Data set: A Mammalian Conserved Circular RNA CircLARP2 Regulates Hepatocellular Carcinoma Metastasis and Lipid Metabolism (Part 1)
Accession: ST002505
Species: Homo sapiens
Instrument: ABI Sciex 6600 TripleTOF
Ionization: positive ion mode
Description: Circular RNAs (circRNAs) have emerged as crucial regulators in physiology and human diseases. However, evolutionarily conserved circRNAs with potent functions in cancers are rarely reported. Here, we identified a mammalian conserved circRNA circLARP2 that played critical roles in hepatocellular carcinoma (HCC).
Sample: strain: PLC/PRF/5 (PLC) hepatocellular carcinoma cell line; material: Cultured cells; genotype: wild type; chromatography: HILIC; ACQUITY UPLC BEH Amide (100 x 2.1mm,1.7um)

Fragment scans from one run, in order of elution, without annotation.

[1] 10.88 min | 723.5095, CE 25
{"x": [78.940, 97.102, 109.101, 120.966, 133.101, 146.981, 160.071, 180.204, 184.073, 186.078, 186.894, 280.326, 439.204, 488.289, 495.265, 495.539, 496.272, 551.327, 552.331, 577.516, 580.527, 582.532, 599.500, 603.531, 607.390, 608.388, 625.514, 648.072, 663.453, 664.454], "relInt": [3, 4, 4, 5, 10, 27, 3, 4, 13, 5, 3, 3, 14, 3, 100, 4, 4, 96, 7, 5, 9, 12, 12, 10, 95, 5, 13, 3, 46, 6]}

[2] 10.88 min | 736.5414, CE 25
{"x": [86.097, 184.073, 185.076, 186.078, 264.268], "relInt": [4, 100, 30, 16, 5]}

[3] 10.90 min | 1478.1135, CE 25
{"x": [86.097, 184.073, 760.583], "relInt": [3, 100, 24]}

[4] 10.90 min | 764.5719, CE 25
{"x": [102.128, 184.073, 185.077, 186.077, 387.289], "relInt": [100, 23, 3, 4, 5]}

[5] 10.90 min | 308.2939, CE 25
{"x": [308.294], "relInt": [100]}

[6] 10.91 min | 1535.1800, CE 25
{"x": [86.097, 184.073, 185.076, 603.534, 604.537, 627.534, 760.583, 761.587, 774.600, 775.602, 1535.180], "relInt": [3, 100, 7, 2, 2, 3, 5, 6, 6, 6, 5]}

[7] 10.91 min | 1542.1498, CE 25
{"x": [86.097, 184.073, 768.589, 774.599], "relInt": [3, 100, 2, 16]}

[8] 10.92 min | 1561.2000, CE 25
{"x": [86.097, 184.073, 185.076, 774.599, 775.602, 786.599, 787.603, 1561.193], "relInt": [3, 100, 6, 6, 6, 6, 6, 4]}

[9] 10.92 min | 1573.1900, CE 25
{"x": [86.097, 184.073, 185.076, 786.599, 787.603, 1573.196], "relInt": [4, 100, 6, 10, 10, 4]}

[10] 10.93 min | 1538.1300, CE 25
{"x": [86.097, 95.086, 184.073, 185.076, 203.179, 341.305, 342.308, 603.533, 627.533, 628.537, 629.540, 653.549, 718.573, 820.620], "relInt": [3, 2, 100, 2, 2, 13, 8, 16, 25, 38, 19, 18, 4, 13]}

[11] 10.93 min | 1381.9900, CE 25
{"x": [83.086, 95.086, 109.101, 184.073, 239.237, 265.252, 577.518, 578.521], "relInt": [2, 3, 2, 9, 2, 2, 100, 84]}

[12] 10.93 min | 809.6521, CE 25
{"x": [86.097, 184.073], "relInt": [4, 100]}

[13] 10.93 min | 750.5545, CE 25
{"x": [88.112, 184.073, 185.076, 186.078, 359.259, 361.273, 364.260, 387.288], "relInt": [100, 68, 17, 7, 2, 2, 5, 16]}

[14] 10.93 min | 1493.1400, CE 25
{"x": [86.097, 184.073, 185.076, 718.573, 719.576, 774.599, 775.602], "relInt": [3, 100, 7, 4, 4, 10, 10]}

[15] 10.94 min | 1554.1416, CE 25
{"x": [86.097, 184.073, 760.585, 786.599], "relInt": [3, 100, 2, 19]}

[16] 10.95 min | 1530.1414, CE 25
{"x": [86.097, 184.073, 718.573, 786.599, 812.616], "relInt": [3, 100, 3, 12, 5]}

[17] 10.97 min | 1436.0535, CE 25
{"x": [86.097, 184.073, 577.517, 718.572], "relInt": [3, 100, 35, 26]}

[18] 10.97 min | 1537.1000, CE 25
{"x": [81.070, 95.086, 109.101, 119.085, 184.073, 185.077, 203.179, 269.226, 330.278, 341.304, 342.308, 603.533, 627.533, 628.536, 768.552, 769.557], "relInt": [3, 4, 2, 3, 24, 2, 6, 3, 3, 37, 12, 2, 100, 86, 3, 2]}

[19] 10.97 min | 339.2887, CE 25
{"x": [79.054, 81.070, 83.086, 85.065, 85.102, 93.070, 95.086, 97.065, 97.101, 107.086, 109.101, 111.080, 111.117, 121.101, 123.117, 125.096, 125.132, 135.117, 137.132, 139.111, 149.132, 151.147, 153.127, 163.148, 165.164, 167.142, 177.163, 191.179, 213.957, 247.242, 265.252, 279.231, 304.307, 322.317, 339.289], "relInt": [1, 7, 9, 1, 2, 2, 10, 1, 8, 2, 7, 1, 3, 7, 2, 1, 1, 6, 1, 1, 3, 1, 1, 2, 1, 1, 1, 1, 1, 2, 3, 1, 1, 1, 100]}

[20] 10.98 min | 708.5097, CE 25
{"x": [184.073, 439.202, 495.265, 551.327, 607.390, 663.452], "relInt": [6, 8, 82, 100, 98, 70]}

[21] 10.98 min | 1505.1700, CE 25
{"x": [86.097, 184.073, 185.076, 718.573, 719.577, 786.599, 787.603, 1505.172], "relInt": [3, 100, 6, 5, 5, 6, 6, 4]}

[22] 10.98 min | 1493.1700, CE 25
{"x": [86.097, 184.073, 185.076, 718.573, 719.577, 774.599, 775.602, 1493.169], "relInt": [3, 100, 7, 6, 6, 7, 7, 5]}

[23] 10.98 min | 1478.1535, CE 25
{"x": [86.097, 184.073, 718.573, 760.584, 1478.150], "relInt": [3, 100, 11, 13, 4]}

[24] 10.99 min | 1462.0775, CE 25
{"x": [86.097, 184.073, 577.517, 603.533, 718.572, 744.587], "relInt": [3, 100, 25, 29, 17, 9]}

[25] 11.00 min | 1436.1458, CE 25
{"x": [86.097, 184.073, 577.518, 718.573, 1436.137], "relInt": [3, 100, 4, 25, 4]}

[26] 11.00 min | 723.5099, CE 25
{"x": [83.086, 86.097, 95.086, 120.966, 121.101, 133.101, 146.981, 184.073, 185.077, 186.077, 187.081, 188.082, 265.253, 301.803, 439.203, 495.264, 551.327, 577.517, 580.529, 582.535, 599.499, 603.534, 607.389, 625.515, 663.453], "relInt": [2, 4, 4, 13, 2, 3, 10, 100, 50, 60, 14, 6, 4, 2, 3, 25, 23, 2, 2, 3, 6, 35, 21, 56, 12]}

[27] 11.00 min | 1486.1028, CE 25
{"x": [86.097, 184.073, 204.086, 341.304, 577.518, 627.533, 718.573, 768.561], "relInt": [2, 100, 2, 13, 46, 46, 23, 2]}

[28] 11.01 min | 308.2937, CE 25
{"x": [308.294], "relInt": [100]}

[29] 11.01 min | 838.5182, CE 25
{"x": [86.097, 184.073, 185.076, 778.461], "relInt": [3, 100, 3, 6]}

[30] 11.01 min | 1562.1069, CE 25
{"x": [86.097, 184.073, 185.076, 341.304, 627.533, 653.549, 774.599, 775.603, 776.607, 786.597, 787.603, 788.609, 818.603], "relInt": [4, 100, 9, 9, 33, 48, 2, 4, 2, 3, 5, 2, 3]}
